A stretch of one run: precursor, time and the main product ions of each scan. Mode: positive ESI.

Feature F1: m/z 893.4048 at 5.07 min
89.0611;102 107.0705;137 111.0456;214 149.0708;1000 155.0700;624 173.0807;218 187.0962;238 193.0969;379 217.1068;459 219.0761;361 255.1334;216 259.1072;202 323.1136;115 365.1701;331

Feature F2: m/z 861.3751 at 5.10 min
111.0442;220 149.0708;351 155.0700;1000 156.0734;85 173.0806;255 175.0864;82 193.0969;298 217.1067;317 219.0761;453 241.0966;95 259.1073;293 303.1331;82 365.1699;310 433.2060;134

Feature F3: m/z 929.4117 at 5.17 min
83.0496;61 111.0442;183 129.0546;51 155.0700;1000 156.0733;83 173.0807;296 217.1068;393 219.0760;428 220.0794;50 261.1328;78 281.1126;53 389.1799;58 433.2062;157 649.3057;55

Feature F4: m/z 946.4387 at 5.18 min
83.0496;59 111.0442;174 129.0545;55 155.0700;1000 156.0732;85 173.0806;296 217.1067;386 219.0760;445 220.0793;55 261.1328;81 281.1125;68 389.1798;54 433.2061;173 649.3054;68

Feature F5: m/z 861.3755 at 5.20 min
111.0442;266 149.0708;390 155.0700;1000 173.0806;298 175.0864;100 193.0968;318 213.1018;101 217.1067;392 219.0760;458 231.1124;84 259.1072;374 323.1131;90 365.1700;283 433.2061;165

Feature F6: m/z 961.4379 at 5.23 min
107.0704;129 111.0442;300 129.0546;122 155.0700;1000 156.0734;92 173.0807;341 187.0962;362 217.1067;659 219.0761;678 261.1327;134 281.1126;165 325.1389;100 403.1956;81 433.2064;207

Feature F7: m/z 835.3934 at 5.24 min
83.0496;79 111.0442;210 115.0755;45 127.0753;50 129.0546;64 143.0701;36 155.0700;1000 156.0733;88 173.0806;42 187.0962;330 188.0995;33 217.1068;45 403.1954;93 835.3939;61

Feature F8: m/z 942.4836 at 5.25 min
83.0496;66 111.0442;212 129.0546;101 143.0701;70 155.0701;1000 156.0733;84 161.0807;102 173.0807;211 187.0962;377 217.1067;291 261.1327;111 403.1956;106 433.2062;212 649.3058;110

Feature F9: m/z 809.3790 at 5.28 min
83.0496;69 111.0442;220 115.0755;64 129.0546;100 155.0701;1000 156.0734;91 161.0806;66 173.0806;299 187.0962;555 217.1067;279 261.1328;65 389.1801;91 403.1954;88 433.2064;101

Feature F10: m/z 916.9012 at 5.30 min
111.0442;290 129.0545;131 155.0700;1000 156.0733;307 173.0806;198 187.0962;322 188.0995;119 217.1067;238 218.1101;101 433.2064;113 434.2094;121 468.1926;648 468.6943;356 469.1953;137

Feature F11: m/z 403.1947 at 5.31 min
83.0496;79 111.0442;159 115.0755;38 127.0753;55 129.0546;84 155.0701;1000 156.0734;98 187.0962;207 359.1694;35 403.1928;182

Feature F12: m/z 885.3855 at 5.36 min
83.0496;64 111.0442;170 155.0700;1000 156.0734;77 173.0806;335 217.1067;354 219.0760;445 220.0794;55 261.1328;94 281.1125;60 325.1388;59 389.1799;109 433.2060;118 435.1745;62

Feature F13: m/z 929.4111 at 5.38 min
83.0496;64 111.0442;197 155.0700;1000 156.0733;83 173.0806;294 217.1067;354 219.0760;467 220.0792;58 261.1327;80 281.1126;69 325.1387;64 389.1797;50 433.2060;149 649.3056;55

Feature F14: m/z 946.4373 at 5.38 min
111.0442;186 155.0700;1000 156.0733;82 173.0806;295 217.1067;393 219.0760;476 220.0793;60 261.1327;85 281.1125;81 325.1386;64 389.1797;61 433.2061;198 435.1739;55 649.3052;83

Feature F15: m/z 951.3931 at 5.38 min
111.0455;6 155.0721;14 173.0824;5 219.0796;7 473.2065;6 759.3540;6 777.3610;5 907.4052;18 908.3994;11 951.3929;1000

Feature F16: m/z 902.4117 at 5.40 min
111.0442;151 155.0700;1000 156.0734;98 173.0806;359 217.1067;415 219.0760;512 261.1327;129 281.1125;77 325.1387;66 389.1797;143 433.2063;148 435.1740;71 605.2800;67 885.3850;76

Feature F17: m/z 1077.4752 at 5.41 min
111.0442;211 149.0708;308 155.0700;1000 156.0733;80 173.0806;281 175.0500;71 175.0867;76 193.0969;254 213.1018;101 217.1067;323 219.0761;362 259.1073;304 365.1700;162 433.2063;111

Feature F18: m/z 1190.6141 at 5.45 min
83.0496;64 89.0601;127 111.0442;156 129.0546;50 133.0859;57 137.0596;65 155.0701;1000 156.0734;85 173.0807;330 199.0963;59 217.1068;241 261.1328;87 389.1801;58 433.2062;57

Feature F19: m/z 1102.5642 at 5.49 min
83.0496;63 89.0601;86 111.0442;157 127.0753;51 129.0546;52 137.0596;56 155.0701;1000 156.0734;82 173.0807;327 199.0962;51 217.1067;252 261.1328;73 389.1799;58 433.2063;62

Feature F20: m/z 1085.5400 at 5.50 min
83.0497;83 89.0602;80 111.0443;174 127.0755;50 129.0547;67 137.0597;42 155.0701;1000 156.0735;87 173.0807;284 199.0962;45 217.1068;232 261.1328;64 389.1801;58 433.2060;58

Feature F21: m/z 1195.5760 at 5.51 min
83.0501;40 111.0457;110 125.1669;30 149.0725;67 155.0722;487 156.0751;61 157.0776;36 173.0833;145 193.0993;61 217.1075;250 219.0788;53 259.1118;42 644.5187;31 1195.5682;1000

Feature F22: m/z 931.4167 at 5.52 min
83.0498;21 111.0456;52 155.0701;232 156.0758;56 157.0770;14 173.0808;75 217.1067;70 218.1136;21 219.0762;65 220.0794;23 261.1367;16 433.2066;23 434.2177;16 931.4131;1000

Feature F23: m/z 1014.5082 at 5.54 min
83.0497;69 89.0611;39 111.0443;160 127.0769;52 129.0546;58 137.0598;37 155.0701;1000 156.0758;85 173.0807;279 199.0965;44 217.1067;237 261.1374;51 389.1808;59 433.2064;49

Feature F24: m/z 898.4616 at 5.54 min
83.0496;88 111.0442;348 115.0755;99 129.0546;186 143.0701;109 155.0701;1000 156.0734;104 161.0806;162 173.0806;368 187.0962;337 217.1067;314 261.1329;69 417.2114;83 433.2061;127

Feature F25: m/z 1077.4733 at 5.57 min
111.0443;211 149.0708;301 155.0701;1000 156.0734;74 173.0807;237 175.0869;70 193.0970;256 217.1068;287 219.0762;335 241.0967;72 259.1073;308 303.1333;84 365.1702;204 433.2065;87

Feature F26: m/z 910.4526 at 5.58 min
83.0497;72 111.0442;154 127.0770;44 129.0562;63 155.0701;1000 156.0758;116 173.0807;263 199.0967;35 217.1069;234 218.1105;39 261.1330;53 389.1802;66 433.2066;88 865.4062;87

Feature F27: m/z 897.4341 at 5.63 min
83.0497;77 111.0443;238 115.0756;66 129.0547;116 143.0702;73 155.0702;1000 156.0735;81 161.0807;109 173.0808;208 187.0963;318 217.1068;281 261.1330;73 403.1957;70 433.2065;190

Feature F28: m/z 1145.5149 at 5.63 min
83.0496;68 111.0443;173 127.0754;44 129.0546;52 155.0701;1000 156.0734;71 173.0807;263 217.1068;330 219.0761;334 261.1328;74 281.1127;39 389.1801;59 433.2061;127 649.3051;50

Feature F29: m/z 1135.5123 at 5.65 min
111.0442;16 155.0700;58 156.0758;16 157.0769;10 187.0993;16 270.3150;40 271.3234;13 473.1991;16 543.2495;14 615.2593;18 685.3183;11 689.3104;12 831.3707;11 1135.5131;1000

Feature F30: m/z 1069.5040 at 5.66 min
83.0496;71 111.0442;198 115.0755;41 127.0753;41 129.0546;81 155.0701;1000 156.0733;83 173.0807;213 187.0962;346 217.1067;231 261.1328;65 389.1799;59 403.1956;74 433.2062;88

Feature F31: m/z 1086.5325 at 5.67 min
83.0496;78 111.0442;220 129.0546;95 155.0701;1000 156.0734;87 161.0806;66 173.0807;220 187.0962;393 217.1067;280 261.1328;66 389.1799;79 403.1956;96 433.2064;116 605.2796;55

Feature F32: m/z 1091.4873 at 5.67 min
111.0443;63 155.0701;265 187.0964;47 399.1627;49 473.1984;73 499.2146;42 558.2131;39 615.2623;67 641.2771;47 689.2950;64 715.3151;53 831.3585;42 905.3965;42 1091.4868;1000

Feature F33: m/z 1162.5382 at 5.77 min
83.0496;55 111.0442;167 155.0701;1000 156.0734;81 173.0807;277 217.1068;350 219.0761;406 261.1328;79 281.1128;60 325.1387;59 389.1799;55 433.2062;144 435.1743;50 649.3055;63

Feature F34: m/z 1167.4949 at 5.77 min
83.0505;6 111.0453;9 155.0701;84 156.0756;22 173.0826;11 174.0862;7 217.1102;19 219.0790;24 329.1643;6 473.2071;8 593.2458;8 689.3175;7 1123.5137;8 1167.4928;1000

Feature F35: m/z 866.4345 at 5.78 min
83.0496;70 111.0442;219 127.0753;40 129.0546;78 155.0700;1000 156.0733;94 173.0806;422 174.0840;39 217.1067;281 227.1275;40 389.1799;89 433.2062;48 849.4100;101 850.4131;57

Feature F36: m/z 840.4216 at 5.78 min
83.0496;99 111.0442;481 115.0754;262 129.0546;268 143.0701;248 155.0700;1000 161.0806;364 173.0805;91 187.0962;987 188.0995;98 217.1067;278 249.1326;122 403.1955;263 433.2061;98

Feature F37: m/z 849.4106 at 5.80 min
83.0496;85 101.0600;54 111.0442;271 127.0754;51 129.0546;82 155.0701;1000 156.0733;82 173.0806;451 174.0840;39 217.1067;279 227.1275;48 389.1799;102 433.2063;52 849.4094;64

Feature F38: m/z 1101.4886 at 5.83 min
83.0496;72 111.0442;177 127.0753;44 129.0546;58 155.0701;1000 156.0733;109 173.0806;291 217.1067;302 219.0761;302 261.1328;60 281.1126;42 325.1391;47 389.1798;80 433.2058;97

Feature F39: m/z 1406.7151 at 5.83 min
83.0496;68 89.0601;90 111.0442;161 127.0754;48 129.0546;58 137.0596;59 155.0701;1000 156.0734;71 173.0806;302 199.0962;60 217.1067;229 261.1328;73 389.1802;51 433.2062;46

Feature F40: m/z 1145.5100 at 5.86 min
83.0496;72 111.0443;179 129.0546;53 155.0701;1000 156.0734;103 173.0807;244 217.1068;308 219.0762;313 261.1328;67 325.1386;50 389.1798;51 433.2064;129 435.1736;47 649.3044;53

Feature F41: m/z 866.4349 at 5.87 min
83.0496;66 101.0600;42 111.0442;192 127.0754;40 129.0546;85 155.0701;1000 156.0734;104 173.0807;381 217.1067;279 218.1101;39 389.1799;86 433.2064;65 849.4101;118 850.4127;62

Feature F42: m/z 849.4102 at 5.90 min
83.0497;87 101.0600;47 111.0443;234 127.0754;40 129.0547;113 155.0701;1000 156.0735;85 173.0807;416 187.0963;39 217.1068;270 261.1330;38 389.1802;101 433.2063;55 849.4134;66

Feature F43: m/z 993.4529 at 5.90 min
83.0496;76 101.0600;31 111.0442;174 127.0753;50 129.0546;63 155.0700;1000 156.0733;83 173.0806;415 174.0839;37 199.0962;33 217.1067;266 345.1539;37 389.1799;101 433.2062;41

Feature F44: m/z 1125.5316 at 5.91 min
83.0496;70 111.0442;157 127.0753;49 129.0546;52 155.0700;1000 156.0733;76 173.0806;230 199.0963;30 217.1067;200 261.1327;44 389.1800;39 433.2066;52

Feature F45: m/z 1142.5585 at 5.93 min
83.0496;69 111.0442;156 127.0754;45 129.0546;52 155.0701;1000 156.0733;73 173.0806;245 199.0961;31 217.1067;213 261.1327;48 389.1801;47 433.2063;58

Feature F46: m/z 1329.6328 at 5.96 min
83.0496;79 111.0442;198 115.0755;44 129.0546;81 155.0701;1000 156.0734;72 161.0806;48 173.0807;180 187.0962;231 217.1067;214 261.1328;54 403.1956;67 433.2063;96 649.3058;49

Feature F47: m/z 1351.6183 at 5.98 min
83.0501;29 111.0442;51 155.0702;196 156.0736;58 173.0819;39 187.0977;35 217.1058;44 270.3150;94 271.3214;28 473.2063;25 615.2663;28 685.3045;34 689.3002;30 1351.6144;1000

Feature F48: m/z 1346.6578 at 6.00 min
83.0496;84 111.0443;210 115.0755;50 129.0546;90 155.0701;1000 156.0734;72 161.0806;59 173.0807;180 187.0963;233 217.1067;226 261.1328;46 403.1957;69 433.2064;102 649.3057;56

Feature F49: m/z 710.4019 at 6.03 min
89.0602;110 103.0757;1000 104.0802;52 111.0443;114 133.0876;63 147.0471;127 147.1014;282 155.0701;461 173.0807;149 195.0532;70 208.1015;54 217.1067;118 225.0428;64 237.0788;100

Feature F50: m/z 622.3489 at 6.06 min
89.0602;83 103.0757;1000 104.0790;51 111.0443;90 147.0471;102 147.1014;299 155.0701;311 173.0808;118 195.0502;131 217.1068;137 225.0424;62 237.0789;121 255.0894;64 605.2791;52

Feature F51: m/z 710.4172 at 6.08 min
89.0602;431 103.0757;1000 111.0443;90 123.0806;102 133.0859;323 147.1014;363 155.0701;303 173.0808;109 177.1119;103 217.1066;87 219.0762;176 341.2164;370 397.2116;777 398.2151;213

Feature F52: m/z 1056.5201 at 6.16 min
83.0496;107 111.0442;388 115.0755;184 129.0546;209 143.0701;156 155.0701;1000 156.0733;87 161.0806;215 173.0806;100 187.0962;689 217.1067;227 249.1327;73 403.1955;215 433.2061;90

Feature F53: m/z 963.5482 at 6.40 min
103.0757;47 111.0443;48 155.0701;236 173.0807;58 217.1067;54 349.1880;114 393.1780;432 394.1811;96 493.2668;1000 494.2700;315

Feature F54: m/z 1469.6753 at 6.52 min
83.0496;78 111.0442;157 127.0753;49 129.0546;48 155.0701;1000 156.0734;62 173.0807;235 199.0966;31 217.1067;202 389.1801;47 433.2062;38

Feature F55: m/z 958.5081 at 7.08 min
89.0601;99 103.0756;960 111.0443;76 147.0472;65 147.1013;183 155.0701;314 173.0806;82 283.0298;225 284.0302;62 285.0089;243 286.0097;63 297.0455;1000 298.0462;262 299.0432;79

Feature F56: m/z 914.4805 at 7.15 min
89.0601;82 103.0757;890 111.0442;67 147.1014;176 155.0701;264 173.0806;72 217.1069;64 283.0300;207 285.0092;214 286.0099;57 297.0455;1000 298.0460;280 299.0427;74 301.0404;64

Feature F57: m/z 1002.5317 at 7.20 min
89.0601;115 103.0756;1000 111.0443;81 147.1014;201 155.0701;311 173.0807;78 268.9778;72 283.0300;257 285.0090;274 297.0455;1000 298.0461;270 299.0426;66 301.0406;72 303.0190;65

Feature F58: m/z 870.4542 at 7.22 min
89.0602;83 103.0757;833 147.0471;47 147.1014;152 155.0701;163 268.9781;50 283.0300;171 284.0306;46 285.0092;182 286.0096;47 297.0456;1000 298.0462;284 299.0430;78 301.0404;65

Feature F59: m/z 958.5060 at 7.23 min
89.0601;99 103.0757;931 133.0858;62 147.1014;203 155.0701;232 268.9778;68 283.0300;230 285.0089;229 286.0098;62 297.0456;1000 298.0463;274 299.0430;77 301.0404;59 303.0185;67

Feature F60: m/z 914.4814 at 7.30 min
89.0601;77 103.0757;882 147.0470;53 147.1014;184 155.0701;101 268.9781;61 283.0300;198 284.0300;56 285.0089;201 297.0456;1000 298.0460;265 299.0432;65 301.0404;64 341.0719;53

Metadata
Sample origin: Homo sapiens
MS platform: Q Exactive
Study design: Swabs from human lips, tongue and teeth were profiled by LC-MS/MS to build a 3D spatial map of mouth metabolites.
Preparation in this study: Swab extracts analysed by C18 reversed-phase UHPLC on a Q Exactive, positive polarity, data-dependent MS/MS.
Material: mouth swab
Method: C18 RP-UHPLC, Q Exactive, positive mode
Data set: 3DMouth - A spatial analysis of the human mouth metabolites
